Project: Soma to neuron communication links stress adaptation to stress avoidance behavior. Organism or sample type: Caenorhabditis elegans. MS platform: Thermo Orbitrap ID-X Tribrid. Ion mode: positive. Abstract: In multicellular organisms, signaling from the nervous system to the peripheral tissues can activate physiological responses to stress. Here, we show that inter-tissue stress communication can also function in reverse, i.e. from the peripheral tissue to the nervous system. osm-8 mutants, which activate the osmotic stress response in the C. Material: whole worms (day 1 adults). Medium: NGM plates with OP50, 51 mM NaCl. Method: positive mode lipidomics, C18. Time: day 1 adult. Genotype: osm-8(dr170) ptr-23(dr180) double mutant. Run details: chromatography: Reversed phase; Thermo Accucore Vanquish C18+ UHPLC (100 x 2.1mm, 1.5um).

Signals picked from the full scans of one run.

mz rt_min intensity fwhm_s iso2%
327.1800 2.30 1.5e5 265 -
425.2144 2.30 1.5e5 138 -
440.2769 2.32 4.8e5 8 -
498.3997 2.32 3.0e5 21 -
598.3820 2.32 2.7e5 18 -
424.3419 2.35 7.1e5 11 -
454.3736 2.35 4.0e5 21 -
290.1960 2.35 2.1e5 64 -
532.3383 2.35 1.8e5 8 -
376.2690 2.35 1.8e5 21 -
586.4522 2.35 1.5e5 21 -
636.3864 2.35 1.5e5 12 -
502.2923 2.38 1.2e6 9 -
706.4075 2.38 8.6e5 18 12
300.3259 2.38 3.4e5 12 -
304.1753 2.38 3.1e5 315 -
520.8165 2.38 1.7e5 14 -
490.3371 2.38 1.4e5 117 -
642.3764 2.40 4.5e5 27 -
410.3474 2.40 4.4e5 17 -
504.3056 2.40 2.7e5 9 -
682.4075 2.43 4.3e5 26 -
349.2946 2.43 2.9e5 17 -
674.4021 2.43 2.7e5 15 -
376.1965 2.43 1.8e5 207 -
513.8087 2.45 4.1e5 8 -
337.2736 2.45 3.2e5 70 -
1026.6104 2.45 2.5e5 8 -
500.2747 2.45 2.4e5 6 -
301.1644 2.45 2.0e5 304 -
476.3116 2.45 1.6e5 11 -
756.4438 2.45 1.4e5 21 -
689.9630 2.45 1.4e5 44 -
380.2388 2.45 1.4e5 14 -
272.2946 2.48 5.5e5 11 -
305.2685 2.48 4.4e5 17 -
366.3212 2.48 2.7e5 17 -
581.3793 2.48 1.5e5 6 -
296.2582 2.50 8.8e5 12 -
542.3215 2.50 6.9e5 11 -
